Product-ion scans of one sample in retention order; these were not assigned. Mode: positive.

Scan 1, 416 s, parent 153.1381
153.1370|100 149.9884|18 148.9710|6 146.9408|7 131.9755|20 130.9729|7 129.0017|12 128.0451|7 125.9696|7 119.9504|4 117.9571|6 113.9591|7 109.9591|9 105.9469|5 92.8932|8 85.9456|7 84.9426|5

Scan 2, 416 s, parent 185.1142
185.1150|100 181.9639|9 168.9816|9 166.0387|11 162.9774|9 161.9161|8 160.9777|12 159.9731|11 143.9665|8 143.9184|15 141.0706|12 131.9871|11 120.9042|9 117.9766|11 116.9738|12 115.0559|8 111.9940|11 108.0859|10 103.9774|9 101.9505|8 84.9566|8 81.0680|11

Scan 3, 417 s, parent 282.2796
282.2766|100 280.2502|10 261.8995|15 259.8915|9 251.1637|9 240.2750|17 239.2006|9 209.8905|18 209.1062|9 208.8851|9 207.8963|12 197.0633|14 185.1596|10 178.9808|13 173.0024|11 149.9832|10 139.1131|9 139.0759|12 132.9712|10 131.9742|11 110.0928|9 97.0996|9

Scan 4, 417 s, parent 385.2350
385.2369|100 383.3067|18 383.2791|6 380.2612|10 365.3472|5 365.1700|8 361.1960|6 360.2531|6 347.1660|9 337.9165|5 327.1696|5 323.8029|8 313.9172|8 290.8748|7 288.1318|5 267.2950|6 246.1295|5 243.1784|6 235.0829|5 233.1102|7 167.0669|5 149.9913|6

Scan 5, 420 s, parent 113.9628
113.9630|67 111.9923|9 110.0105|11 109.0115|9 108.9560|60 103.0088|8 102.0111|7 101.0042|42 100.9392|9 100.0056|100 91.9967|10 91.0004|70 90.9469|98 89.9511|8 81.9959|9 80.9296|8

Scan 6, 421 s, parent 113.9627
113.9620|40 111.0153|11 110.0086|10 109.9599|12 108.9552|45 107.0102|14 103.9459|11 103.0033|9 102.0070|6 101.0026|14 100.0071|30 98.9427|11 94.8651|11 92.0002|22 91.0005|100 90.9487|82 89.9488|18 84.0396|8 83.0616|14

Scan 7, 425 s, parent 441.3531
441.3554|100 439.4093|3 397.1321|3 385.2351|3 382.0296|3 314.1119|3 302.0804|3 289.2657|4 255.9959|4 252.1008|3 247.2438|3 198.0957|3 177.0857|3 173.1262|3 144.9857|3 142.1603|3 141.0893|3 137.0361|4 131.9276|4 125.1292|3 91.0586|4 83.0495|4

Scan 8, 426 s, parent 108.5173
105.0150|15 99.9460|4 98.0093|12 96.1230|6 96.0624|2 96.0088|100 95.0097|20 90.9583|5 90.8966|8 89.0099|7 87.0597|5 87.0354|8 87.0040|55 86.0053|23 80.9407|4 77.9965|3

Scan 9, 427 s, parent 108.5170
107.0154|2 105.0144|14 104.0132|4 98.9528|3 98.0128|12 96.0084|100 95.0110|9 90.9491|3 87.0888|1 87.0037|53 86.0056|11 80.9413|3 80.9291|2 77.9988|7

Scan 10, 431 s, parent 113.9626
113.9626|96 112.0109|7 109.0114|14 108.9558|47 108.0091|7 107.9478|6 106.0151|11 104.9522|6 103.0074|21 102.0071|9 101.0022|14 100.9438|19 100.0055|68 99.0066|6 92.0951|9 91.9981|8 91.9469|6 91.0716|7 91.0008|80 90.9474|100 88.9673|10

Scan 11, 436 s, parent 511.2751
493.2637|41 411.1519|18 409.1292|18 359.0823|21 341.0708|37 339.0588|22 274.9831|41 272.9813|16 260.9700|41 258.9572|61 257.9733|14 256.9793|41 255.9593|18 254.9622|71 242.9508|21 241.9445|33 240.9464|100 232.9998|17 230.9812|25 228.9987|33 214.9884|15 196.9750|22

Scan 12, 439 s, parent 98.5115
97.0095|24 96.0092|100 95.0103|17 88.0057|3 87.0032|82 82.0638|3 76.9303|3

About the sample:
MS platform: maXis
Run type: blank
Method: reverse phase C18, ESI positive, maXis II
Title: twin study
Repository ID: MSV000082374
